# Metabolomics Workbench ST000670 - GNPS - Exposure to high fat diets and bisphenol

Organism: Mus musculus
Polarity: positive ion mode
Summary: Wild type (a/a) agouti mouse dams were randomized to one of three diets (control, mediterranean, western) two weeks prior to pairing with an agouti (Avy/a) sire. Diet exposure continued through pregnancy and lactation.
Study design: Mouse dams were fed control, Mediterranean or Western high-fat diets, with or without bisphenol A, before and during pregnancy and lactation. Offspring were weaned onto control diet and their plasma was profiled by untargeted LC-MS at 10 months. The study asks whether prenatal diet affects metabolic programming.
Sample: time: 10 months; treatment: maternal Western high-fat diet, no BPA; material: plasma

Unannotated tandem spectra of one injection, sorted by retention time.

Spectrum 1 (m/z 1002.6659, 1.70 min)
Mz: [496.3393, 497.3416, 518.3213, 522.3573, 528.3215, 591.3571, 635.3808, 762.9835, 763.4841, 834.6140, 988.4705, 991.6691, 992.6771, 1002.6590]
rel_int: [202, 28, 82, 41, 54, 23, 156, 115, 91, 999, 31, 692, 150, 106]

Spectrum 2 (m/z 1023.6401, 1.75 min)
Mz: [184.0711, 363.2885, 478.3267, 496.3384, 502.3459, 504.3079, 504.3431, 522.3570, 528.3590, 544.3358, 570.3530, 1017.6927]
rel_int: [24, 30, 34, 999, 62, 60, 265, 55, 68, 122, 27, 26]

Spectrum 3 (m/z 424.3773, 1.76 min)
Mz: [89.0605, 133.0852, 151.0966, 177.1116, 195.1220, 239.1488, 407.3366]
rel_int: [115, 228, 25, 60, 25, 999, 400]

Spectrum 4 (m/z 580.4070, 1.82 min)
Mz: [184.0723, 339.2889, 485.2632, 504.3439, 522.3550, 544.3367, 580.4067]
rel_int: [116, 53, 593, 49, 999, 368, 94]

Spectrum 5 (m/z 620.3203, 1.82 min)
Mz: [104.1071, 184.0722, 339.2889, 485.2637, 501.2289, 504.2729, 504.3429, 522.3538, 544.3361, 560.2989, 580.3635, 580.4058, 620.3235]
rel_int: [21, 187, 26, 129, 32, 40, 97, 999, 129, 64, 27, 73, 546]

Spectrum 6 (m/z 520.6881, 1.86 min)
Mz: [104.1070, 124.9988, 184.0724, 327.2876, 461.2526, 492.3467, 502.3256, 510.3540]
rel_int: [35, 51, 999, 22, 28, 65, 60, 992]

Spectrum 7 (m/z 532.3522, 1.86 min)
Mz: [86.0968, 104.1082, 146.9813, 184.0724, 327.2881, 461.2497, 473.2631, 475.2116, 486.2655, 492.3461, 496.3464, 502.3251, 510.3538, 518.3165, 520.3383, 522.3592]
rel_int: [25, 23, 187, 325, 233, 33, 895, 57, 21, 39, 50, 99, 475, 32, 999, 24]

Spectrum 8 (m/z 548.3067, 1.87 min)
Mz: [104.1068, 124.9991, 184.0726, 489.2397, 504.3402, 530.3610, 541.3296, 541.8297, 548.3079]
rel_int: [44, 41, 999, 74, 29, 121, 275, 84, 266]

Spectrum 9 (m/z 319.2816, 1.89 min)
Mz: [56.9661, 86.1010, 124.9877, 128.9869, 151.0990, 189.0372, 257.1043]
rel_int: [205, 193, 140, 473, 999, 258, 200]

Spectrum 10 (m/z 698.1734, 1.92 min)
Mz: [521.1384, 594.1685, 612.1780, 616.1762, 619.1859, 626.1599, 638.1582, 656.1702, 679.4384, 698.1793]
rel_int: [112, 96, 33, 40, 33, 36, 44, 999, 338, 487]

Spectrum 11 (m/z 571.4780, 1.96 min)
Mz: [89.0603, 133.0856, 134.0886, 177.1113, 178.1151, 221.1382, 283.1748, 284.1791, 327.2010, 328.2058, 371.2280, 372.2319, 511.2796, 512.2825, 554.4351, 569.6362]
rel_int: [136, 362, 83, 223, 71, 45, 43, 28, 51, 41, 999, 965, 77, 151, 216, 38]

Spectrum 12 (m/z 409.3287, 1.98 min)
Mz: [57.0720, 71.0885, 85.1014, 133.0861, 133.0999, 145.0992, 149.0218, 150.0267, 151.0730, 153.0918, 163.0758, 165.0940, 167.0723, 177.0898, 179.1033, 184.0723, 191.1064, 195.1253, 207.1496, 229.1558, 251.1732, 265.1798, 275.2250, 279.0254, 279.1939, 307.2242, 392.2870, 409.3283]
rel_int: [80, 84, 35, 47, 40, 37, 100, 88, 173, 25, 53, 167, 27, 178, 23, 56, 71, 196, 123, 31, 65, 198, 85, 103, 172, 72, 20, 999]

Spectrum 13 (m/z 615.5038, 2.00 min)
Mz: [89.0606, 133.0855, 134.0887, 177.1113, 178.1149, 221.1372, 328.2040, 372.2313, 415.2543, 416.2572, 474.2663, 475.2224, 475.2697, 498.1495, 531.3869, 533.3405, 534.2966, 534.3431, 556.1689, 557.1638, 598.4581]
rel_int: [140, 364, 98, 196, 65, 55, 37, 38, 821, 999, 75, 39, 238, 54, 331, 117, 101, 587, 64, 441, 256]

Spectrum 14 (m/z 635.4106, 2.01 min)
Mz: [415.2529, 416.2562, 498.1443, 533.3396, 548.3722, 556.1677, 557.1641, 559.1642, 598.4631, 614.4861, 615.1858, 615.4870, 616.1739, 618.1802, 635.4113]
rel_int: [47, 62, 11, 14, 33, 12, 77, 10, 17, 9, 38, 443, 303, 54, 999]

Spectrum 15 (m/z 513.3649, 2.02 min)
Mz: [124.9997, 184.0733, 185.0750, 258.1104, 327.2902, 433.2722, 457.1500, 492.3431, 510.3554, 513.3641]
rel_int: [86, 999, 21, 24, 86, 31, 21, 202, 448, 171]

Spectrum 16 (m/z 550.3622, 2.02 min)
Mz: [119.0855, 184.0728, 489.2366, 530.3591, 531.2725, 532.3369, 533.2833, 548.3102, 548.3702]
rel_int: [22, 301, 53, 112, 30, 33, 35, 146, 999]

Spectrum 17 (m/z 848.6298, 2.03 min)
Mz: [133.0847, 177.1107, 518.3215, 532.3414, 548.3707, 550.3771, 591.3862, 635.3824, 848.6296]
rel_int: [30, 18, 21, 19, 37, 22, 757, 113, 999]

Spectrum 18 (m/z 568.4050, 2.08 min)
Mz: [184.0735, 487.3598, 492.3443, 503.3346, 510.3552, 568.4101]
rel_int: [141, 54, 56, 443, 999, 86]

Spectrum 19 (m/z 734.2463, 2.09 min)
Mz: [184.0739, 492.3482, 503.3345, 510.3553, 568.3394, 568.4113, 616.1768, 656.1689, 674.2306, 676.2331, 734.2507]
rel_int: [36, 21, 24, 376, 37, 29, 999, 37, 175, 40, 89]

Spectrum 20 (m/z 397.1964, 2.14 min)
Mz: [81.0698, 119.0855, 133.0627, 159.1115, 195.1387, 197.1252, 231.0795, 263.1295, 289.1227, 317.2819, 331.2370, 332.2228, 335.2943, 352.3188, 374.3006, 380.2761, 397.1994]
rel_int: [32, 326, 26, 25, 28, 59, 31, 33, 26, 36, 46, 46, 140, 381, 999, 29, 355]

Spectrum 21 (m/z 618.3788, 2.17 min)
Mz: [88.1125, 531.2744, 553.2554, 554.2588, 559.1676, 618.3785]
rel_int: [246, 28, 180, 505, 46, 999]

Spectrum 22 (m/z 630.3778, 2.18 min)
Mz: [100.1117, 119.0855, 133.0636, 263.1271, 397.1996, 411.1823, 531.2753, 553.2596, 554.2603, 559.1691, 618.1816, 618.3775, 630.3789]
rel_int: [34, 48, 21, 26, 30, 20, 161, 27, 90, 85, 533, 999, 634]

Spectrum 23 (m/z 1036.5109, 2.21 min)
Mz: [119.0856, 397.2042, 531.2733, 546.3508, 547.3329, 548.2982, 632.3893, 760.5798, 1036.5154]
rel_int: [26, 22, 403, 26, 169, 204, 35, 999, 142]

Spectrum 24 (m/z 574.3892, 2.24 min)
Mz: [184.0728, 443.3337, 569.2271, 574.3853]
rel_int: [57, 273, 999, 289]

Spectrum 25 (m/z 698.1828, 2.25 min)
Mz: [459.2807, 558.1599, 616.1802, 617.1783, 618.1784, 656.1689, 672.4190, 672.5236, 677.2378, 677.4788, 698.1818]
rel_int: [22, 65, 87, 999, 29, 199, 34, 131, 61, 951, 108]

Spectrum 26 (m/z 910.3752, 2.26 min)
Mz: [184.0715, 503.3023, 504.3088, 505.3079, 546.3578, 555.2646, 556.2709, 610.1425, 617.1793, 642.1378, 654.1272, 656.1639, 672.1364, 677.4776, 690.1412, 716.5486, 718.4497, 718.5546, 910.3660]
rel_int: [10, 74, 12, 18, 10, 12, 11, 57, 22, 15, 22, 10, 467, 21, 70, 390, 42, 194, 999]

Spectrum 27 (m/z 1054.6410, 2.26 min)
Mz: [184.0725, 524.3709, 672.1387, 910.3647, 1054.6378]
rel_int: [79, 999, 75, 143, 185]

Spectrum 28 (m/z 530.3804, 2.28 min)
Mz: [131.0079, 274.2733, 313.2035, 331.2156, 333.3005, 341.3043, 347.3162, 355.2817, 471.3044, 530.3792]
rel_int: [24, 49, 59, 125, 32, 126, 36, 877, 225, 999]

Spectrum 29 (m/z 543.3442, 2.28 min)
Mz: [240.0982, 274.2717, 331.2155, 341.3055, 347.3146, 355.2807, 471.3031, 530.3214, 530.3789]
rel_int: [52, 23, 37, 201, 71, 328, 357, 23, 999]

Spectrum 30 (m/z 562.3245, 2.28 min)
Mz: [146.9814, 162.9558, 285.2776, 341.3051, 487.2790, 503.2537, 546.3520, 562.3280]
rel_int: [83, 37, 16, 300, 489, 174, 660, 999]

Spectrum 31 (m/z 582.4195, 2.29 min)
Mz: [184.0728, 341.3040, 487.2802, 503.2515, 506.3596, 524.3716, 546.3524, 562.3269, 582.4246]
rel_int: [431, 52, 115, 148, 35, 999, 151, 697, 132]

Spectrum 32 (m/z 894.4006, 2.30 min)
Mz: [184.0724, 521.1394, 594.1650, 612.1768, 616.1786, 626.1619, 628.4958, 633.4551, 638.1606, 650.4349, 656.1700, 894.4009]
rel_int: [76, 30, 41, 19, 33, 15, 30, 118, 52, 386, 682, 999]

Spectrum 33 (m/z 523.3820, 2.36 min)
Mz: [104.1073, 125.0002, 184.0729, 185.0786, 258.1104, 340.2913, 341.3073, 403.2050, 505.3504, 506.3609]
rel_int: [113, 44, 999, 111, 43, 24, 43, 21, 144, 271]

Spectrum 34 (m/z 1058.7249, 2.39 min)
Mz: [487.2790, 524.3710, 525.3747, 546.3527, 562.3173, 622.3380, 1047.7371, 1048.7372, 1058.7249]
rel_int: [20, 248, 41, 129, 23, 166, 999, 323, 454]

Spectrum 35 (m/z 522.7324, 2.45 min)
Mz: [104.1074, 124.9998, 184.0728, 258.1076, 339.2888, 445.2755, 477.2252, 504.3419, 506.3600]
rel_int: [93, 49, 999, 39, 29, 20, 37, 174, 69]

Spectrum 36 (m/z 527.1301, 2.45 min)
Mz: [104.1071, 105.1103, 124.9992, 184.0727, 185.0760, 186.0772, 187.0798, 508.3666, 509.3686, 522.3550, 524.3733]
rel_int: [220, 100, 69, 999, 522, 604, 98, 163, 563, 166, 125]

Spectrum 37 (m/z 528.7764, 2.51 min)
Mz: [104.1068, 184.0724, 185.0769, 186.0778, 187.0807, 188.0806, 377.0948, 447.2866, 470.3031, 489.2130, 496.4217, 504.7448, 506.3606, 510.3733]
rel_int: [23, 120, 66, 117, 25, 28, 22, 52, 35, 24, 68, 26, 999, 92]

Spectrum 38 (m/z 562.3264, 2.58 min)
Mz: [104.1075, 184.0725, 367.3210, 503.2529, 532.3744, 550.3853, 562.3258]
rel_int: [22, 445, 36, 93, 192, 999, 492]

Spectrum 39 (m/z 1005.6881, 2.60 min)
Mz: [337.0232, 393.0858, 469.1150, 524.3694, 525.1791, 581.2416, 637.3040, 1005.6835]
rel_int: [142, 149, 122, 106, 487, 999, 356, 38]

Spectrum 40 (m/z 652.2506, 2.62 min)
Mz: [337.0238, 393.0863, 469.1186, 525.1802, 581.2430, 637.3057]
rel_int: [225, 171, 114, 466, 999, 547]

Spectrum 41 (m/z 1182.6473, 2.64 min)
Mz: [487.2773, 546.3530, 547.3585, 675.2604, 695.3578, 1182.6528]
rel_int: [48, 999, 21, 21, 527, 496]

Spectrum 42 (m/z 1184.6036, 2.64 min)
Mz: [119.0849, 397.2010, 411.1803, 531.2749, 546.3530, 547.3571, 548.3011, 637.3047, 1182.6534, 1184.6017]
rel_int: [21, 45, 22, 999, 160, 33, 110, 33, 67, 457]

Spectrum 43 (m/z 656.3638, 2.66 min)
Mz: [526.1843, 527.1869, 531.2734, 582.2473, 583.2498, 637.3049, 638.3093, 639.3112]
rel_int: [29, 60, 24, 88, 324, 51, 59, 999]

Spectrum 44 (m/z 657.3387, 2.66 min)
Mz: [337.0240, 338.0287, 393.0855, 394.0890, 395.0930, 471.1250, 525.1819, 526.1835, 527.1865, 528.1901, 581.2462, 582.2476, 583.2496, 584.2525, 616.1753, 637.3058, 638.3091, 639.3129, 640.3166, 654.3303, 657.3417]
rel_int: [24, 20, 20, 22, 29, 20, 29, 78, 138, 44, 84, 156, 506, 263, 25, 172, 133, 460, 999, 22, 200]

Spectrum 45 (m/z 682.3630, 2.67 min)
Mz: [525.1794, 581.2426, 637.3051, 659.2871, 680.1822, 682.3636]
rel_int: [20, 83, 175, 147, 7, 999]

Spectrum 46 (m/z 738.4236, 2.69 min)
Mz: [101.1073, 102.0912, 102.1277, 525.1819, 581.2425, 637.3039, 659.2900, 660.2917, 724.4073, 726.4149, 735.2742, 736.0463, 738.4193]
rel_int: [5, 21, 212, 20, 78, 254, 24, 8, 77, 130, 6, 5, 999]

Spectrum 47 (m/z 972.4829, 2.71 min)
Mz: [581.2437, 582.2466, 637.3047, 638.3118, 654.3325, 655.3362, 972.4851]
rel_int: [130, 21, 999, 218, 304, 64, 166]

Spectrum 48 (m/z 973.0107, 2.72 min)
Mz: [581.2431, 582.2455, 637.3051, 638.3100, 639.3121, 654.3326, 655.3353]
rel_int: [127, 51, 999, 503, 53, 239, 133]

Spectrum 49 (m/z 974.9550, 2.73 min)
Mz: [525.1787, 581.2402, 582.2442, 637.3045, 638.3068, 639.3112, 640.3135, 654.3309, 655.3331, 659.2866, 660.2906, 972.9852, 974.9625]
rel_int: [20, 162, 48, 999, 324, 73, 31, 154, 50, 566, 94, 184, 183]

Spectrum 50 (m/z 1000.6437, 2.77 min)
Mz: [151.0959, 337.0240, 347.3148, 364.3428, 393.0865, 469.1161, 525.1810, 581.2444, 637.3046]
rel_int: [91, 95, 93, 208, 118, 74, 380, 999, 668]

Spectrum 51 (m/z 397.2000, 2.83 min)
Mz: [59.0618, 119.0851, 133.0628, 149.1296, 151.1439, 191.1786, 247.2416, 263.1244, 263.1398, 265.2532, 283.2651, 325.1740, 325.2690, 339.2911, 357.2249, 357.3001, 397.2056]
rel_int: [22, 999, 171, 52, 87, 39, 106, 69, 69, 836, 95, 76, 705, 472, 107, 507, 842]
